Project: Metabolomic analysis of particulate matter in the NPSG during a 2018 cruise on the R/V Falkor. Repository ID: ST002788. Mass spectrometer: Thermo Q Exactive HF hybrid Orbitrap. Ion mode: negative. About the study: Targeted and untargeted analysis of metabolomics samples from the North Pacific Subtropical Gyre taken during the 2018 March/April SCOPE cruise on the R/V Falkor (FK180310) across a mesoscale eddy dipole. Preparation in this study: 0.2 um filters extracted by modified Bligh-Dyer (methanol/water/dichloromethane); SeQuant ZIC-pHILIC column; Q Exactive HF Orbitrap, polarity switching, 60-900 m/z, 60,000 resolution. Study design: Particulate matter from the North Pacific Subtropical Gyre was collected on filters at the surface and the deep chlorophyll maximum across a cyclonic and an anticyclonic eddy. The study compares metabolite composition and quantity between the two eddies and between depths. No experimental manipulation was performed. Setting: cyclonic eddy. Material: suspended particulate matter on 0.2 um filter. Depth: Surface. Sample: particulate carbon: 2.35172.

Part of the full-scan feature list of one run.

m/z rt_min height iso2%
99.019 5.76 1.5e5 -
102.055 5.76 1.4e5 -
74.024 5.76 1.2e5 -
71.013 5.76 1.1e5 -
311.169 5.76 9.9e4 -
139.075 5.76 9.1e4 -
189.040 5.76 8.2e4 -
61.017 5.77 5.4e5 -
116.933 5.77 3.2e5 -
273.098 5.77 2.6e5 -
101.060 5.77 2.6e5 -
215.165 5.77 1.5e5 -
349.151 5.77 1.2e5 -
274.138 5.77 1.1e5 -
243.124 5.79 4.4e5 -
271.119 5.79 2.6e5 -
287.150 5.79 9.6e4 -
151.039 5.79 8.3e4 -
260.122 5.80 1.3e5 -
125.035 5.80 1.2e5 -
305.161 5.80 9.9e4 -
166.050 5.80 9.1e4 -
214.080 5.80 6.3e4 -
335.172 5.82 3.6e5 -
151.062 5.82 1.9e5 -
135.030 5.83 4.8e5 -
291.145 5.83 4.0e5 -
61.009 5.83 1.7e5 -
200.173 5.83 1.0e5 -
145.086 5.83 1.0e5 -
92.024 5.85 4.5e5 -
289.056 5.85 2.3e5 -
95.024 5.85 2.2e5 -
134.071 5.85 1.4e5 -
96.056 5.85 1.3e5 -
114.019 5.85 1.3e5 -
433.245 5.85 1.1e5 -
389.219 5.85 1.0e5 -
108.056 5.85 9.3e4 -
95.979 5.86 4.0e5 -
117.074 5.86 1.0e5 -
60.869 5.88 5.4e5 -
206.075 5.88 1.0e5 -
61.027 5.89 2.1e5 -
139.016 5.89 1.9e5 -
365.182 5.89 1.1e5 -
199.097 5.92 1.6e5 -
127.075 5.92 9.8e4 -
211.097 5.92 8.9e4 -
217.108 5.96 3.2e5 -
243.160 5.96 9.4e4 -
255.087 5.96 8.6e4 -
185.118 5.97 1.1e5 -
143.034 5.97 8.2e4 -
334.897 5.97 7.7e4 -
407.193 5.97 7.1e4 -
169.086 5.98 1.1e5 -
125.060 5.98 9.1e4 -
449.240 6.00 1.1e5 -
169.050 6.00 9.7e4 -
199.133 6.00 7.4e4 -
317.124 6.01 8.4e4 -
361.188 6.01 7.6e4 -
325.185 6.03 1.1e5 -
106.980 6.03 1.0e5 -
387.166 6.03 8.7e4 -
146.024 6.03 7.5e4 -
85.998 6.03 7.0e4 -
61.027 6.04 2.6e5 -
117.055 6.04 1.3e5 -
150.055 6.04 1.2e5 -
231.124 6.04 9.9e4 -
126.997 6.06 5.5e5 -
60.974 6.06 1.4e5 -
103.039 6.06 1.3e5 -
78.918 6.06 1.0e5 -
161.081 6.07 5.3e5 -
133.051 6.07 1.4e5 -
200.173 6.07 8.3e4 -
122.060 6.07 8.0e4 -
214.080 6.07 7.2e4 -
156.942 6.07 7.1e4 -
120.056 6.09 3.5e5 -
198.078 6.09 1.3e5 -
108.056 6.09 7.0e4 -
100.039 6.11 1.5e5 -
83.049 6.11 1.2e5 -
134.960 6.11 8.2e4 -
126.986 6.12 2.2e5 -
336.328 6.12 1.3e5 -
123.044 6.12 9.9e4 -
357.192 6.12 9.6e4 -
151.039 6.12 9.3e4 -
431.228 6.12 9.1e4 -
191.056 6.12 8.5e4 -
203.082 6.14 1.5e5 -
80.916 6.14 1.3e5 -
389.218 6.14 9.6e4 -
183.066 6.14 6.7e4 -
227.201 6.15 1.1e5 -
61.009 6.17 2.0e5 -
111.044 6.17 1.2e5 -
79.956 6.18 1.3e5 -
294.904 6.18 1.1e5 -
125.994 6.20 1.3e5 -
157.015 6.20 1.1e5 -
139.075 6.20 1.1e5 -
287.150 6.20 9.4e4 -
220.091 6.20 8.0e4 -
247.082 6.21 1.2e5 -
227.313 6.23 1.7e5 -
154.050 6.23 1.5e5 -
61.004 6.23 1.2e5 -
321.156 6.23 1.2e5 -
336.328 6.23 1.1e5 -
215.165 6.23 8.0e4 -
60.957 6.24 2.6e5 -
136.076 6.24 2.1e5 -
136.039 6.26 4.7e5 -
162.066 6.26 1.4e5 -
61.001 6.27 5.5e5 -
87.044 6.27 3.6e5 -
71.013 6.27 1.4e5 -
101.034 6.27 1.2e5 -
125.035 6.27 1.1e5 -
243.160 6.27 9.8e4 -
389.183 6.27 9.1e4 -
125.060 6.27 8.5e4 -
125.899 6.30 7.7e4 -
303.145 6.32 2.3e5 -
60.974 6.32 1.5e5 -
93.008 6.32 8.9e4 -
114.019 6.35 1.6e5 -
331.140 6.35 1.1e5 -
329.161 6.35 9.6e4 -
82.029 6.36 3.5e5 -
61.027 6.36 3.1e5 -
116.927 6.36 1.8e5 -
146.071 6.36 1.4e5 -
155.001 6.36 1.3e5 -
137.035 6.36 1.0e5 -
171.067 6.38 3.4e5 -
130.040 6.38 3.1e5 -
186.078 6.38 2.3e5 -
133.051 6.38 2.0e5 -
363.166 6.38 1.6e5 -
160.051 6.38 8.9e4 -
118.040 6.39 3.0e5 -
110.035 6.39 2.1e5 -
246.930 6.39 2.0e5 -
121.040 6.39 1.8e5 -
144.056 6.39 1.6e5 -
74.024 6.39 1.5e5 -
198.078 6.39 1.4e5 -
78.918 6.39 1.3e5 -
225.089 6.39 1.2e5 -
99.019 6.39 1.1e5 -
111.019 6.39 1.1e5 -
96.008 6.39 1.0e5 -
189.113 6.39 9.3e4 -
227.314 6.41 2.0e5 -
312.902 6.41 1.2e5 -
299.150 6.41 1.2e5 -
277.165 6.41 1.1e5 -
125.034 6.41 1.1e5 -
307.140 6.42 2.4e5 -
122.060 6.42 7.4e4 -
189.040 6.44 8.5e4 -
238.948 6.44 7.7e4 -
60.869 6.45 5.3e5 -
311.169 6.45 1.2e5 -
349.187 6.45 1.1e5 -
373.187 6.47 1.3e5 -
108.056 6.47 8.7e4 -
168.004 6.48 1.8e5 -
60.979 6.48 1.3e5 -
194.905 6.48 1.2e5 -
134.960 6.48 9.4e4 -
229.072 6.48 9.3e4 -
127.075 6.48 8.2e4 -
97.039 6.50 1.5e5 -
60.947 6.52 2.7e5 -
75.008 6.52 2.1e5 -
95.024 6.55 1.7e5 -
203.056 6.55 1.6e5 -
166.050 6.55 1.1e5 -
119.034 6.55 1.0e5 -
90.970 6.56 3.8e5 -
157.015 6.56 1.1e5 -
345.155 6.58 1.0e5 -
285.134 6.58 1.0e5 -
61.004 6.59 1.4e5 -
247.082 6.59 1.1e5 -
336.327 6.59 1.1e5 -
260.122 6.59 1.0e5 -
151.045 6.61 1.7e5 -
213.073 6.61 8.2e4 -
65.013 6.63 4.3e5 -
134.035 6.63 3.9e5 -
163.062 6.63 3.2e5 -
